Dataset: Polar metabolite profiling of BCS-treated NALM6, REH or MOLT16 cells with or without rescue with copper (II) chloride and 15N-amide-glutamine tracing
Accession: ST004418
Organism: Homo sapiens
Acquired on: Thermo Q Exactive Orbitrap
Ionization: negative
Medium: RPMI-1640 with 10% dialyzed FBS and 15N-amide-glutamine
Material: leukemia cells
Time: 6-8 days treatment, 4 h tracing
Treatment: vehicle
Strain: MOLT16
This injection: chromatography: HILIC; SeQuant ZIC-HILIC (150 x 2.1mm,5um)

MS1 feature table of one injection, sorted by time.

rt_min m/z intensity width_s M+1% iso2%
1.92 382.998 2.4e5 21 - -
1.92 154.997 2.0e5 6 - -
1.92 239.061 2.0e5 15 - -
1.92 136.042 1.6e5 12 - -
1.92 241.073 1.6e5 12 - -
1.92 363.979 1.5e5 13 - -
1.94 408.981 9.4e5 22 23 21
1.94 506.979 1.8e5 33 - -
1.94 318.998 1.6e5 10 - -
1.94 309.171 1.8e6 17 - -
1.94 842.557 9.2e5 42 - -
1.94 248.081 7.4e5 20 - -
1.94 763.562 6.1e5 38 - -
1.94 199.171 6.1e5 33 19 -
1.94 425.005 5.3e5 6 - -
1.94 528.274 4.7e5 17 - -
1.94 455.973 3.8e5 22 - -
1.94 212.003 3.6e5 25 - -
1.94 122.993 3.0e5 31 - -
1.94 350.013 2.9e5 3 - -
1.94 724.525 2.7e5 39 - -
1.94 352.982 2.6e5 20 - -
1.94 815.030 2.5e5 7 - -
1.94 251.484 2.5e5 6 - -
1.94 826.562 2.5e5 29 - -
1.94 366.982 2.4e5 19 - -
1.94 337.013 2.3e5 17 - -
1.94 830.589 2.1e5 36 - -
1.94 316.011 2.0e5 10 - -
1.94 857.612 1.9e5 44 - -
1.94 426.987 1.9e5 17 - -
1.94 832.985 1.9e5 6 - -
1.94 230.995 1.6e5 10 - -
1.94 235.171 1.5e5 18 - -
1.94 225.011 1.4e5 17 - -
1.96 457.977 1.7e5 12 - -
1.96 551.958 1.6e5 15 - -
1.97 393.023 4.3e5 19 29 -
1.97 130.043 2.8e5 13 - -
1.97 332.975 2.5e5 13 - -
1.97 795.559 2.1e5 45 - -
1.97 122.038 1.9e5 16 - -
1.97 133.054 1.7e5 23 - -
1.97 118.043 1.7e5 17 - -
1.98 423.021 3.7e5 11 - -
1.99 171.140 8.7e5 20 - -
1.99 349.978 4.9e5 15 - -
1.99 847.591 4.2e5 51 - -
1.99 233.156 3.6e5 26 - -
1.99 107.037 3.3e5 6 - -
1.99 121.054 3.2e5 9 - -
1.99 482.255 3.0e5 22 28 -
1.99 210.042 2.9e5 32 - -
1.99 350.016 2.7e5 8 - -
1.99 136.053 2.6e5 7 - -
1.99 150.069 1.9e5 16 - -
1.99 775.549 1.6e5 26 - -
1.99 227.166 1.5e5 9 - -
1.99 499.101 1.4e5 15 - -
1.99 154.964 1.4e5 17 - -
2.01 458.971 3.5e5 13 25 -
2.01 503.975 2.2e5 10 46 -
2.01 456.975 7.0e5 13 - -
2.01 764.564 2.9e5 41 - -
2.01 185.156 2.4e5 29 - -
2.01 205.161 2.3e5 36 - -
2.01 249.150 1.9e5 15 - -
2.01 226.030 1.7e5 9 - -
2.01 209.156 1.6e5 16 - -
2.04 157.125 2.2e6 25 13 -
2.04 584.358 4.2e5 19 34 -
2.04 350.985 3.5e5 16 - -
2.04 819.560 2.9e5 41 - -
2.04 211.135 1.5e5 23 - -
2.06 498.290 2.2e5 20 - -
2.06 639.900 2.6e5 16 30 -
2.06 582.343 1.5e5 17 - -
2.06 505.970 1.4e5 10 - -
2.06 201.114 1.4e5 23 - -
2.09 192.050 1.2e6 18 12 -
2.09 333.092 9.4e5 20 - -
2.09 165.042 4.8e5 22 - -
2.09 289.102 3.0e5 13 20 -
2.09 591.944 2.6e5 13 - -
2.09 123.017 1.6e5 23 - -
2.09 221.083 1.6e5 10 - -
2.09 243.056 1.5e5 12 - -
2.09 166.016 1.5e5 75 - -
2.09 213.151 1.4e5 20 - -
2.09 100.986 1.4e5 15 - -
2.09 185.120 1.4e5 28 - -
2.09 115.005 1.4e5 15 - -
2.11 556.327 2.6e5 20 - -
2.11 316.040 4.9e5 16 21 -
2.11 744.556 2.2e5 44 - -
2.13 242.053 7.7e5 15 - -
2.13 334.096 1.5e5 15 - -
2.14 92.026 3.7e5 17 - -
2.14 163.064 3.6e5 4 - -
2.14 212.013 2.9e5 20 - -
2.14 226.182 2.5e5 28 - -
2.14 111.022 1.5e5 12 - -
2.14 147.069 1.4e5 7 - -
2.14 157.053 1.4e5 10 - -
2.15 394.966 2.8e6 3 16 9
2.15 257.982 1.2e6 3 - -
2.15 274.003 8.9e5 25 10 -
2.15 258.008 5.9e5 4 - -
2.15 226.110 1.8e5 5 - -
2.15 277.084 1.4e5 46 - -
2.16 143.109 1.0e6 29 11 -
2.16 279.045 2.4e5 15 - -
2.16 448.307 2.1e5 15 - -
2.16 284.051 1.8e5 14 - -
2.16 211.099 1.5e5 9 - -
2.18 151.011 3.8e5 23 - -
2.20 391.286 2.4e6 13 26 5
2.20 242.177 2.4e6 16 14 -
2.20 378.023 5.8e5 15 - -
2.21 272.063 7.8e5 10 12 -
2.21 272.051 5.6e5 19 14 -
2.21 378.987 2.6e5 15 - -
2.21 254.053 2.4e5 12 - -
2.23 393.981 2.6e5 13 19 -
2.23 268.073 7.4e5 12 - -
2.23 457.054 6.4e5 11 25 10
2.23 770.055 3.2e5 13 41 -
2.23 197.997 2.3e5 15 - -
2.23 366.064 1.5e5 9 - -
2.25 302.061 1.6e6 15 18 -
2.26 129.094 9.9e5 18 - -
2.28 295.899 3.1e5 10 - -
2.31 171.104 4.4e5 22 - -
2.31 228.161 3.6e5 13 - -
2.33 182.039 1.5e5 15 - -
2.35 153.024 3.5e5 13 - -
2.38 163.078 1.9e5 28 - -
2.38 213.975 1.6e5 9 - -
2.38 458.069 1.6e5 8 20 -
2.38 168.985 1.5e5 40 - -
2.38 561.970 1.4e5 13 - -
2.40 422.974 1.4e5 11 - -
2.40 503.983 8.1e5 4 24 -
2.40 547.079 2.2e5 7 - -
2.40 623.981 1.6e5 6 - -
2.40 318.986 1.5e5 9 - -
2.40 150.021 1.5e5 9 - -
2.40 527.035 1.4e5 9 24 -
2.42 277.029 6.0e5 7 13 -
2.43 115.078 2.8e6 7 6 -
2.43 125.989 1.8e6 7 - -
2.43 141.984 1.3e6 9 - -
2.43 236.003 1.2e6 7 13 5
2.43 126.997 1.1e6 7 - -
2.43 192.014 8.8e5 9 - -
2.43 127.986 4.8e5 7 - -
2.43 197.013 4.6e5 7 - -
2.43 279.993 4.4e5 6 - -
2.43 143.981 4.0e5 7 - -
2.43 128.994 3.9e5 6 - -
2.43 703.997 3.9e5 9 30 -
2.43 206.005 2.3e5 7 - -
2.43 157.088 2.0e5 59 - -
2.43 199.011 1.9e5 7 - -
2.43 176.037 1.7e5 7 - -
2.43 183.104 1.5e5 12 - -
2.43 213.983 1.5e5 7 - -
2.43 165.998 1.4e5 18 - -
2.45 334.051 7.2e5 5 11 -
2.45 151.053 1.6e6 7 - -
2.45 136.055 1.5e6 6 - -
2.45 107.063 1.1e6 6 - -
2.45 518.052 8.8e5 4 22 -
2.45 105.047 5.7e5 12 - -
2.45 497.093 5.1e5 6 20 6
2.45 425.004 4.7e5 4 - -
2.45 122.026 4.2e5 24 - -
2.45 95.025 4.2e5 16 - -
2.45 112.042 3.9e5 15 - -
2.45 106.018 3.5e5 6 - -
2.45 259.034 3.4e5 16 - -
2.45 94.030 2.9e5 12 - -
2.45 93.046 2.8e5 6 - -
2.45 253.047 2.5e5 4 - -
2.45 173.120 2.4e5 9 - -
2.45 229.024 2.3e5 6 - -
2.45 140.037 1.8e5 15 - -
2.45 193.026 1.5e5 10 - -
2.45 515.982 1.5e5 9 25 -
2.45 830.588 1.4e5 7 - -
2.48 461.042 2.2e6 30 19 4
2.48 133.042 1.8e6 9 - -
2.48 134.050 5.8e5 9 - -
2.48 117.047 4.1e5 7 - -
2.48 167.047 3.8e5 7 - -
2.48 123.022 1.7e5 12 - -
2.48 110.993 1.4e5 56 - -
2.50 201.983 1.7e5 18 - -
2.55 147.058 4.4e5 40 - -
2.57 381.982 1.7e6 15 16 8
